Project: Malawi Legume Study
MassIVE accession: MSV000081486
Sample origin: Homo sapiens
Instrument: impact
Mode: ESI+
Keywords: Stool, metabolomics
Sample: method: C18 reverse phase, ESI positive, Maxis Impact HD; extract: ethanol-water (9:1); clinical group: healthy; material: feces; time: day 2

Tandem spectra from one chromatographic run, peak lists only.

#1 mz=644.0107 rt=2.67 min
136.063 [4]
228.911 [3]
263.135 [4]
284.111 [3]
292.200 [5]
294.087 [4]
302.108 [4]
308.098 [3]
334.944 [4]
345.122 [5]
349.417 [6]
350.412 [6]
351.986 [4]
352.024 [4]
359.104 [4]
362.276 [4]
379.118 [3]
384.162 [7]
410.963 [4]
430.008 [5]
433.952 [5]
458.424 [3]
459.173 [3]
465.187 [3]
478.482 [3]
526.134 [4]
542.764 [3]
568.305 [4]
588.232 [3]
602.008 [7]
610.898 [4]
614.905 [4]
640.930 [5]
640.996 [21]
641.535 [6]
644.010 [100]

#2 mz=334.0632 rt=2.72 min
85.028 [30]
120.082 [22]
126.041 [39]
149.060 [100]
150.061 [27]
162.055 [33]
174.994 [26]
184.006 [21]
192.030 [26]
194.944 [28]
203.017 [18]
237.107 [28]
240.094 [24]
242.951 [23]
243.171 [24]
269.191 [20]
276.928 [32]
282.021 [26]
285.039 [22]
295.920 [17]
298.926 [33]
303.040 [20]
303.068 [21]
331.221 [48]
334.062 [48]

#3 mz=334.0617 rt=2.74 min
85.028 [91]
105.030 [63]
105.070 [53]
107.071 [58]
109.028 [81]
129.137 [47]
149.061 [98]
150.051 [79]
151.012 [42]
151.063 [58]
162.057 [91]
174.116 [53]
185.027 [70]
204.911 [44]
205.901 [42]
219.065 [65]
228.104 [47]
234.121 [65]
239.117 [65]
240.160 [49]
253.067 [60]
258.065 [56]
262.837 [67]
263.902 [44]
276.944 [67]
280.156 [67]
294.963 [44]
297.224 [44]
305.684 [49]
307.223 [86]
309.908 [49]
311.120 [60]
329.108 [53]
329.192 [42]
331.202 [100]
334.065 [70]

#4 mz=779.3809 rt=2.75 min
126.055 [20]
138.055 [92]
142.122 [12]
144.067 [15]
168.067 [38]
181.099 [10]
204.088 [42]
205.085 [11]
255.209 [22]
298.007 [10]
357.167 [10]
366.085 [10]
366.139 [100]
367.149 [32]
416.839 [10]
427.238 [10]
429.518 [10]
438.187 [13]
460.240 [10]
467.258 [11]
477.176 [11]
509.062 [11]
541.201 [10]
542.417 [10]
545.295 [51]
548.031 [11]
567.469 [12]
569.552 [10]
593.807 [10]
608.371 [11]
613.369 [11]
622.034 [18]
670.166 [13]
695.349 [10]
768.157 [12]
779.388 [17]

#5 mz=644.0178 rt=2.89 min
118.092 [4]
161.042 [4]
162.035 [3]
214.026 [4]
228.276 [3]
229.079 [3]
260.110 [5]
313.120 [5]
315.967 [4]
330.650 [3]
334.302 [4]
339.058 [4]
346.912 [4]
371.450 [4]
387.253 [5]
397.096 [3]
415.052 [4]
417.153 [4]
426.666 [5]
440.116 [4]
459.265 [6]
489.371 [3]
512.142 [4]
529.791 [4]
536.306 [4]
549.108 [4]
563.673 [4]
566.714 [4]
586.869 [3]
601.996 [7]
626.900 [4]
632.651 [5]
636.007 [4]
641.000 [12]
641.637 [4]
644.012 [100]

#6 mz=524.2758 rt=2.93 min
78.027 [6]
119.052 [11]
128.100 [11]
129.114 [7]
145.028 [18]
146.062 [6]
147.042 [19]
163.072 [7]
171.116 [7]
177.054 [45]
182.966 [7]
191.079 [8]
204.107 [27]
216.255 [6]
217.007 [6]
249.036 [7]
266.164 [11]
275.172 [14]
315.206 [7]
332.938 [8]
336.961 [7]
348.221 [13]
351.867 [6]
360.228 [7]
378.241 [16]
403.038 [6]
419.069 [6]
424.010 [7]
442.199 [11]
443.204 [8]
458.129 [6]
476.566 [7]
491.501 [7]
508.381 [7]
521.177 [7]
524.274 [100]

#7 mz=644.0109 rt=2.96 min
83.027 [4]
147.045 [3]
217.081 [3]
256.064 [3]
289.694 [6]
290.921 [6]
314.087 [5]
314.122 [3]
323.170 [3]
345.192 [5]
400.048 [3]
410.967 [3]
439.962 [3]
443.802 [3]
457.962 [3]
458.861 [4]
473.137 [3]
482.380 [4]
486.300 [4]
499.204 [4]
530.404 [5]
549.975 [6]
557.760 [3]
563.217 [3]
569.590 [3]
574.111 [4]
575.934 [4]
579.620 [4]
581.158 [5]
594.973 [4]
602.018 [7]
604.163 [3]
641.002 [12]
641.230 [3]
641.460 [4]
644.015 [100]

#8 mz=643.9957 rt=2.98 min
138.052 [26]
147.044 [30]
207.070 [35]
251.153 [33]
282.065 [37]
286.943 [30]
318.995 [39]
325.014 [34]
334.983 [32]
337.203 [75]
369.985 [39]
380.444 [33]
391.235 [32]
409.930 [37]
446.728 [30]
446.910 [33]
479.096 [31]
494.436 [33]
497.075 [40]
497.688 [32]
512.210 [34]
533.746 [28]
537.269 [28]
537.493 [42]
539.999 [28]
540.808 [36]
542.037 [35]
589.515 [27]
592.196 [32]
602.013 [97]
602.058 [36]
608.608 [27]
619.651 [27]
631.267 [31]
636.229 [51]
640.998 [100]

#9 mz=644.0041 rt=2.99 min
140.063 [9]
179.146 [8]
183.116 [9]
245.016 [10]
247.933 [10]
263.116 [8]
269.933 [11]
270.041 [10]
274.933 [9]
280.985 [8]
297.106 [13]
304.062 [10]
306.112 [8]
310.876 [9]
318.098 [10]
331.161 [10]
339.089 [10]
372.989 [10]
382.985 [8]
421.058 [8]
442.400 [10]
461.017 [8]
500.608 [11]
504.569 [8]
512.242 [8]
518.189 [11]
522.902 [8]
545.154 [9]
576.118 [10]
603.027 [16]
607.380 [13]
641.010 [18]
641.231 [8]
642.239 [13]
642.446 [10]
644.005 [100]

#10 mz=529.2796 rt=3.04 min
112.114 [10]
119.049 [8]
137.101 [8]
147.045 [61]
148.046 [18]
159.020 [8]
163.048 [9]
175.120 [13]
186.012 [8]
204.101 [62]
205.097 [15]
215.137 [10]
222.950 [8]
237.124 [8]
255.118 [8]
258.150 [21]
275.179 [27]
293.061 [9]
296.106 [18]
352.122 [9]
355.127 [12]
357.121 [9]
365.391 [8]
415.012 [8]
416.207 [8]
420.126 [8]
421.210 [29]
431.050 [15]
460.269 [11]
464.046 [11]
465.180 [9]
471.038 [9]
495.605 [8]
496.278 [13]
517.121 [13]
529.280 [100]

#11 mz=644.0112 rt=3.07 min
86.098 [7]
151.003 [10]
165.085 [8]
168.001 [8]
172.159 [7]
183.076 [8]
201.123 [11]
207.123 [9]
212.128 [7]
300.041 [8]
317.056 [8]
330.033 [8]
332.018 [7]
352.187 [8]
358.114 [8]
376.027 [7]
377.429 [7]
396.781 [8]
413.111 [10]
477.133 [8]
481.985 [7]
529.536 [8]
541.020 [8]
542.258 [8]
562.050 [7]
562.906 [16]
571.034 [7]
593.034 [9]
602.920 [7]
622.029 [7]
625.211 [8]
639.592 [10]
641.006 [12]
642.267 [7]
642.322 [7]
644.007 [100]

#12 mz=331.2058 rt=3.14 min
86.099 [7]
97.030 [6]
105.035 [7]
110.059 [5]
129.142 [7]
140.068 [8]
149.057 [28]
150.039 [6]
150.065 [6]
161.133 [7]
165.096 [5]
191.018 [5]
211.142 [6]
214.988 [5]
224.940 [7]
235.130 [7]
242.020 [6]
248.920 [8]
249.930 [6]
250.044 [9]
255.122 [5]
258.031 [6]
258.926 [5]
265.025 [9]
268.048 [4]
276.100 [5]
301.122 [8]
306.894 [7]
315.014 [5]
329.191 [12]
329.272 [5]
331.209 [100]

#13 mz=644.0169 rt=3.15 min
177.054 [6]
190.052 [6]
201.152 [7]
274.084 [6]
282.028 [6]
282.099 [5]
283.088 [6]
286.162 [6]
292.002 [6]
303.977 [5]
336.863 [6]
338.040 [6]
354.134 [5]
355.024 [7]
386.107 [5]
413.059 [5]
429.100 [6]
465.189 [5]
513.026 [5]
515.181 [5]
529.458 [5]
534.017 [5]
570.033 [6]
578.401 [8]
581.298 [6]
583.417 [5]
589.113 [6]
595.612 [9]
599.803 [5]
602.020 [7]
610.715 [6]
637.651 [6]
641.002 [16]
642.081 [5]
642.505 [5]
644.011 [100]

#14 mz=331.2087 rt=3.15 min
82.003 [7]
99.981 [7]
113.966 [6]
116.971 [7]
126.097 [7]
148.047 [6]
149.059 [25]
150.063 [8]
177.090 [7]
178.137 [6]
180.032 [11]
191.010 [6]
192.882 [5]
226.108 [6]
239.233 [9]
245.967 [9]
247.062 [12]
249.027 [6]
253.196 [9]
257.134 [9]
268.085 [11]
270.947 [5]
297.018 [7]
299.113 [9]
314.265 [8]
329.079 [7]
329.197 [10]
331.205 [100]

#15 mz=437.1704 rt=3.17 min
99.987 [23]
154.931 [17]
167.068 [19]
201.091 [24]
204.113 [22]
205.011 [17]
212.045 [24]
213.078 [19]
217.044 [19]
217.143 [23]
222.067 [17]
226.946 [23]
228.085 [16]
232.035 [27]
248.047 [19]
253.803 [19]
256.141 [19]
287.067 [31]
293.041 [25]
297.960 [16]
298.078 [24]
305.065 [17]
306.043 [16]
309.918 [19]
349.069 [19]
356.667 [23]
357.239 [21]
366.113 [22]
371.149 [19]
377.230 [19]
378.101 [100]
412.009 [25]
414.080 [19]
420.142 [92]
421.150 [28]
435.226 [24]

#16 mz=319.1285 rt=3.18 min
136.074 [6]
138.052 [7]
166.052 [6]
184.058 [7]
188.072 [30]
196.075 [5]
197.111 [4]
200.107 [5]
214.087 [15]
228.101 [13]
229.108 [5]
256.097 [64]
257.098 [12]
273.125 [5]
274.109 [14]
284.091 [26]
301.118 [4]
302.036 [5]
302.101 [100]
303.107 [11]
319.125 [52]

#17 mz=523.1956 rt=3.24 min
159.077 [8]
165.022 [8]
168.076 [15]
204.079 [8]
213.104 [13]
226.072 [26]
229.101 [8]
240.089 [14]
241.095 [30]
242.096 [11]
251.174 [9]
254.105 [9]
255.111 [38]
268.084 [9]
283.108 [69]
284.105 [13]
285.119 [13]
301.118 [100]
302.125 [15]
303.095 [8]
329.110 [10]
333.920 [11]
339.226 [8]
347.158 [9]
422.160 [8]
441.135 [11]
451.258 [11]
459.133 [30]
460.124 [9]
460.163 [10]
475.479 [9]
477.102 [9]
477.148 [23]
483.021 [9]
490.194 [10]
505.687 [10]

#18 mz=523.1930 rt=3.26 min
121.092 [5]
135.000 [4]
177.053 [5]
184.101 [4]
194.100 [6]
197.079 [6]
213.097 [6]
226.076 [24]
227.082 [6]
229.101 [6]
230.104 [4]
240.088 [13]
241.098 [56]
242.094 [8]
255.111 [34]
256.069 [4]
256.113 [17]
283.106 [52]
284.111 [19]
284.191 [6]
299.092 [6]
301.081 [9]
301.118 [100]
302.124 [13]
303.142 [6]
347.155 [7]
352.833 [6]
450.690 [5]
459.143 [22]
460.135 [6]
461.036 [6]
473.456 [5]
477.157 [19]
479.212 [5]
479.498 [5]
520.193 [5]

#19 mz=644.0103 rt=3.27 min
75.984 [17]
137.137 [7]
229.153 [7]
230.007 [8]
238.101 [7]
251.871 [6]
252.144 [6]
258.851 [6]
263.033 [6]
266.015 [7]
297.185 [6]
302.074 [8]
317.154 [7]
330.947 [7]
338.877 [8]
370.075 [8]
392.051 [6]
480.048 [8]
485.031 [6]
501.173 [8]
505.041 [6]
505.175 [8]
515.139 [7]
518.077 [6]
546.171 [6]
549.127 [7]
570.952 [7]
582.364 [8]
594.086 [10]
603.088 [7]
622.069 [9]
636.019 [6]
641.005 [12]
641.507 [9]
642.509 [7]
644.015 [100]

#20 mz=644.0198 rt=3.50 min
86.095 [22]
125.061 [23]
141.022 [40]
175.070 [26]
178.057 [23]
182.126 [28]
207.069 [28]
232.923 [27]
289.221 [32]
319.035 [22]
332.689 [27]
339.993 [23]
345.124 [34]
355.224 [21]
361.992 [27]
396.130 [26]
455.078 [26]
465.204 [24]
469.249 [21]
476.032 [27]
493.075 [23]
512.455 [25]
513.103 [21]
528.839 [26]
553.917 [30]
557.809 [24]
571.264 [28]
572.447 [31]
576.569 [29]
585.941 [22]
587.078 [25]
588.345 [22]
590.374 [22]
641.000 [100]
641.374 [25]
641.970 [25]

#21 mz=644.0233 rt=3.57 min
86.098 [53]
185.144 [60]
195.111 [51]
197.145 [75]
217.061 [66]
262.922 [57]
283.098 [51]
283.926 [87]
286.926 [49]
289.181 [49]
308.859 [62]
347.138 [53]
357.139 [53]
360.926 [57]
411.407 [51]
414.077 [55]
429.083 [51]
431.308 [60]
435.283 [53]
451.343 [70]
476.141 [62]
477.993 [51]
492.157 [51]
499.211 [49]
537.071 [51]
538.129 [55]
551.587 [68]
568.825 [75]
574.267 [55]
574.577 [60]
577.010 [62]
600.724 [64]
622.006 [77]
623.034 [60]
640.984 [64]
641.315 [100]

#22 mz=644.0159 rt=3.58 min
76.044 [10]
89.072 [7]
103.051 [9]
144.069 [7]
184.168 [9]
212.916 [8]
233.026 [7]
253.058 [9]
288.019 [14]
297.040 [10]
322.949 [10]
323.101 [8]
337.100 [8]
337.121 [7]
354.986 [10]
397.198 [8]
397.311 [7]
398.318 [7]
399.027 [10]
413.148 [10]
417.137 [8]
441.034 [8]
442.396 [7]
470.718 [8]
478.981 [7]
482.167 [7]
484.560 [7]
484.762 [8]
523.626 [8]
542.555 [7]
564.691 [8]
601.226 [8]
602.022 [9]
603.026 [8]
640.918 [8]
644.013 [100]

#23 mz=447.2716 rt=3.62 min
128.107 [8]
135.067 [7]
145.063 [9]
154.039 [8]
177.134 [8]
178.047 [7]
212.928 [8]
215.024 [6]
216.937 [7]
223.142 [11]
237.143 [9]
237.164 [10]
243.125 [7]
245.938 [8]
247.087 [8]
277.129 [11]
280.997 [8]
286.953 [9]
305.077 [7]
311.095 [11]
320.215 [8]
355.282 [9]
371.123 [8]
376.098 [9]
384.287 [8]
390.044 [7]
394.865 [9]
398.023 [9]
401.255 [7]
407.052 [8]
410.107 [8]
416.810 [7]
423.067 [7]
428.137 [11]
445.151 [12]
447.273 [100]

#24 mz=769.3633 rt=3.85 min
166.049 [9]
185.041 [14]
186.053 [10]
213.165 [9]
219.127 [9]
227.100 [8]
280.816 [12]
308.102 [8]
319.235 [8]
355.274 [8]
361.078 [17]
362.080 [14]
405.096 [8]
412.279 [9]
419.236 [9]
431.276 [16]
432.273 [9]
453.154 [9]
488.989 [9]
538.652 [8]
570.249 [9]
583.857 [10]
593.015 [12]
595.335 [12]
603.033 [10]
622.028 [12]
639.627 [8]
659.147 [9]
659.813 [15]
661.212 [9]
665.885 [9]
675.550 [10]
679.774 [11]
684.155 [11]
755.655 [15]
769.354 [100]

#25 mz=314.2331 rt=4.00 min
85.030 [33]
105.034 [5]
111.074 [4]
119.087 [6]
138.096 [5]
145.003 [4]
149.022 [5]
149.059 [75]
150.066 [15]
151.069 [7]
153.133 [4]
167.029 [5]
170.034 [4]
179.071 [5]
189.115 [8]
194.055 [7]
201.120 [5]
215.058 [4]
222.939 [6]
229.046 [6]
233.099 [4]
236.095 [4]
254.151 [7]
263.156 [8]
267.056 [5]
274.832 [4]
276.117 [4]
278.996 [6]
280.238 [6]
284.033 [6]
284.070 [5]
285.124 [6]
287.143 [4]
287.921 [5]
312.210 [14]
314.229 [100]

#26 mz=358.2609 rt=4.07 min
81.070 [56]
85.025 [28]
95.085 [30]
137.135 [49]
150.090 [28]
155.143 [100]
165.060 [25]
175.008 [29]
199.023 [23]
207.144 [20]
211.111 [22]
216.905 [20]
217.102 [21]
218.933 [30]
227.121 [39]
236.095 [19]
238.151 [20]
238.215 [25]
241.134 [29]
242.106 [18]
243.217 [28]
247.104 [35]
258.072 [25]
260.064 [35]
288.926 [47]
293.145 [22]
316.058 [31]
320.202 [49]
324.160 [18]
324.879 [23]
332.948 [20]
333.105 [30]
339.234 [23]
355.256 [26]
356.243 [16]
356.280 [16]

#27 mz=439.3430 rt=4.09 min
86.088 [8]
98.067 [11]
101.071 [11]
105.046 [8]
118.069 [14]
136.076 [8]
145.027 [22]
146.036 [10]
151.016 [12]
157.002 [13]
177.013 [10]
177.054 [100]
178.070 [14]
229.867 [8]
238.037 [9]
291.136 [9]
297.112 [12]
298.094 [9]
307.098 [12]
309.187 [12]
320.100 [9]
325.065 [9]
325.107 [20]
326.112 [8]
329.880 [8]
335.233 [9]
340.221 [11]
351.089 [10]
353.126 [10]
356.004 [13]
373.216 [14]
374.001 [12]
384.956 [9]
404.126 [9]
404.254 [9]
437.357 [11]

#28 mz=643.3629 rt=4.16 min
121.099 [17]
171.117 [13]
177.055 [31]
180.931 [17]
188.106 [15]
201.165 [16]
204.101 [17]
225.162 [15]
239.185 [17]
248.903 [15]
253.193 [18]
281.222 [17]
359.275 [22]
364.858 [14]
369.183 [20]
395.297 [30]
396.297 [18]
407.302 [26]
413.305 [57]
414.305 [38]
431.313 [100]
432.321 [21]
449.351 [14]
452.431 [14]
469.220 [15]
491.310 [16]
492.515 [14]
511.043 [17]
523.991 [18]
537.943 [18]
544.145 [16]
576.963 [16]
589.347 [21]
602.026 [38]
633.705 [20]
640.976 [28]

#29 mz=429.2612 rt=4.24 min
79.054 [3]
86.098 [4]
105.034 [4]
149.058 [3]
166.084 [2]
179.103 [5]
191.074 [3]
215.055 [2]
227.188 [2]
230.128 [4]
239.038 [3]
261.995 [3]
272.168 [3]
283.203 [3]
322.018 [4]
333.127 [4]
341.125 [4]
344.884 [3]
351.729 [3]
353.243 [6]
354.251 [4]
368.162 [3]
373.146 [3]
382.797 [5]
383.065 [4]
398.372 [3]
410.207 [4]
410.756 [4]
411.138 [4]
412.012 [4]
413.681 [4]
417.742 [3]
426.749 [3]
427.214 [3]
427.310 [2]
429.262 [100]

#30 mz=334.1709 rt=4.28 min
125.029 [32]
133.091 [29]
147.119 [53]
149.056 [62]
150.977 [41]
155.082 [43]
157.093 [34]
172.977 [75]
187.155 [26]
189.007 [29]
190.978 [26]
201.075 [33]
201.955 [38]
208.994 [32]
219.141 [43]
237.148 [89]
246.156 [100]
247.155 [32]
251.191 [36]
255.159 [58]
264.959 [39]
266.101 [30]
266.956 [47]
267.158 [45]
268.127 [34]
280.123 [28]
284.168 [29]
294.164 [28]
294.903 [28]
299.157 [32]
299.254 [37]
303.174 [47]
304.038 [41]
304.139 [26]
312.024 [29]
316.669 [45]
